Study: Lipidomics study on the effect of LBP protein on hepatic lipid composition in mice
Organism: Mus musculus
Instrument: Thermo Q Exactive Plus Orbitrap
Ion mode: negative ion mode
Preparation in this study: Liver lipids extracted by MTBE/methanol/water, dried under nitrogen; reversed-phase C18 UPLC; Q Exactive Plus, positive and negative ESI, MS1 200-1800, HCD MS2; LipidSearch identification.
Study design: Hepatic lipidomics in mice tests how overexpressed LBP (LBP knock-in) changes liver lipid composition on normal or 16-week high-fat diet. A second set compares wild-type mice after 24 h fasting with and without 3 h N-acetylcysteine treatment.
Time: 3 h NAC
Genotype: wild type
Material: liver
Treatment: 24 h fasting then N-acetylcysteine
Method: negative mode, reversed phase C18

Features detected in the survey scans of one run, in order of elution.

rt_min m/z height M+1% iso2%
2.88 462.127 2.4e5 46 -
2.90 1071.661 3.2e5 82 -
2.90 867.590 2.1e5 - -
2.90 1484.989 1.3e5 - -
2.90 225.113 1.1e5 - -
2.92 283.264 6.9e5 22 -
2.92 443.153 5.1e5 35 -
2.92 580.235 4.7e5 25 -
2.92 505.114 2.1e5 - -
2.92 579.227 1.9e5 - -
2.92 499.114 1.5e5 - -
2.92 632.343 1.5e5 - -
2.92 341.289 1.3e5 - -
2.92 776.514 1.3e5 - -
2.92 1113.567 7.5e4 - -
2.95 983.610 6.2e5 56 15
2.95 724.379 4.5e5 - -
2.95 610.268 4.5e5 38 -
2.95 327.127 3.0e5 - -
2.95 565.288 2.9e5 - -
2.95 428.187 2.8e5 - -
2.95 660.373 2.2e5 - -
2.95 621.238 2.0e5 - -
2.95 1051.597 1.9e5 - -
2.95 538.268 1.5e5 - -
2.97 413.271 1.7e5 - -
2.97 559.380 1.3e5 - -
2.97 1119.584 9.2e4 - -
2.97 772.325 8.0e4 - -
2.99 730.391 6.7e5 68 -
2.99 634.512 2.7e5 - -
2.99 609.491 2.5e5 - -
2.99 462.304 1.9e5 - -
2.99 714.396 1.8e5 - -
2.99 564.272 1.6e5 - -
2.99 661.523 1.3e5 - -
2.99 632.259 1.2e5 - -
2.99 521.330 1.0e5 - -
3.01 455.210 3.3e5 36 -
3.01 412.192 2.9e5 - -
3.01 516.323 2.8e5 - -
3.01 480.111 2.0e5 - -
3.01 542.337 1.1e5 - -
3.01 487.327 8.9e4 - -
3.04 616.285 7.8e5 25 -
3.04 506.325 6.3e5 27 -
3.04 427.287 5.2e5 27 -
3.04 340.285 4.9e5 - -
3.04 684.272 4.7e5 26 -
3.04 493.300 3.3e5 - -
3.04 543.335 2.5e5 - -
3.04 752.259 1.9e5 39 -
3.04 746.243 1.9e5 - -
3.04 418.299 1.3e5 - -
3.04 460.304 1.3e5 - -
3.04 893.606 1.1e5 - -
3.04 733.401 6.9e4 - -
3.04 657.491 6.6e4 - -
3.04 445.239 6.4e4 - -
3.06 490.166 1.1e6 36 -
3.06 724.459 1.1e6 47 12
3.06 489.304 8.1e5 33 -
3.06 692.553 6.3e5 - -
3.06 401.164 5.8e5 - -
3.06 792.447 5.3e5 56 19
3.06 451.164 4.3e5 25 31
3.06 371.220 3.5e5 - -
3.06 419.153 3.3e5 39 -
3.06 607.474 3.3e5 26 -
3.06 690.396 3.3e5 48 -
3.06 454.204 3.2e5 - -
3.06 678.256 2.9e5 45 -
3.06 695.556 2.7e5 - -
3.06 495.314 2.1e5 - -
3.06 708.560 2.0e5 - -
3.06 391.262 1.7e5 - -
3.06 438.127 1.5e5 32 -
3.06 814.230 1.3e5 - -
3.06 444.315 1.3e5 - -
3.06 354.145 1.2e5 - -
3.06 704.396 1.2e5 - -
3.06 475.115 1.1e5 - -
3.06 659.526 1.1e5 - -
3.06 722.464 1.1e5 - -
3.06 618.478 1.1e5 - -
3.06 547.349 1.1e5 - -
3.06 427.200 1.1e5 - -
3.06 785.427 1.0e5 - -
3.06 787.428 9.8e4 - -
3.06 470.198 9.5e4 - -
3.06 469.317 9.2e4 - -
3.06 818.573 8.4e4 - -
3.08 734.524 5.7e5 - -
3.08 511.346 3.2e5 37 -
3.08 1358.055 2.7e5 70 29
3.08 481.113 2.5e5 - -
3.08 709.399 2.5e5 36 -
3.08 494.161 2.5e5 - -
3.08 433.191 2.2e5 - -
3.08 452.317 2.1e5 44 -
